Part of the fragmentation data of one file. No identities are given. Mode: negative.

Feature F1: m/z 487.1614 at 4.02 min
469.1508   98, 487.1597   100

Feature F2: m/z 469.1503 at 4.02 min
181.0509   100

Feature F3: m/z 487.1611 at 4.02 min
487.1611   100

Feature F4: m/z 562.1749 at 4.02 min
562.1750   100

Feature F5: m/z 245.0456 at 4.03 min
137.0245   38, 245.0457   100

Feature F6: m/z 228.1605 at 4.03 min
228.1606   100

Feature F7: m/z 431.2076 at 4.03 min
153.0560   5, 431.2082   100

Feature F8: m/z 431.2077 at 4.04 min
153.0559   4, 431.2083   100

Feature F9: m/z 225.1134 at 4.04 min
207.1029   39, 225.1135   100

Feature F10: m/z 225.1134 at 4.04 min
181.1237   100, 225.1134   83

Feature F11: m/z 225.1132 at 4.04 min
225.1130   100

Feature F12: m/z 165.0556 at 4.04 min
165.0556   100

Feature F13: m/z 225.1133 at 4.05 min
207.1030   53, 225.1134   100

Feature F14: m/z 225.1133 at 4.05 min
181.1235   100

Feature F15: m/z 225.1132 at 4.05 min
165.0556   29, 225.1133   100

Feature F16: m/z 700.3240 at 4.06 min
700.3240   100

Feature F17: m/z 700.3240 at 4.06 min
304.1668   42, 440.1827   31
613.2437   11, 631.2540   77
700.3251   100

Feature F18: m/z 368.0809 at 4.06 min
368.0811   100

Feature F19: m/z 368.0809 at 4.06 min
191.0222   50, 299.0105   99
300.0179   8, 368.0806   100

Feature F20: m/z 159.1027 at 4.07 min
113.0972   100, 159.1025   57

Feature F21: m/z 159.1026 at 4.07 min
113.0972   100, 159.1026   53

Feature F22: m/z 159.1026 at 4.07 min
159.1026   100

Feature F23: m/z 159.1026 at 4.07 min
113.0972   100, 159.1027   93

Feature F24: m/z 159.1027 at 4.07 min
113.0972   100, 159.1027   96

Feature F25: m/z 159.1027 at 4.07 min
113.0973   100, 159.1028   100

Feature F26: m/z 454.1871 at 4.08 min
175.0276   100

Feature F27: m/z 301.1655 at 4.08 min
301.1655   100

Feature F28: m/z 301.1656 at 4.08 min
183.1392   100, 301.1663   20

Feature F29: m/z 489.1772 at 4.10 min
489.1769   100

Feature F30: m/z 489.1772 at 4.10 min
489.1759   100
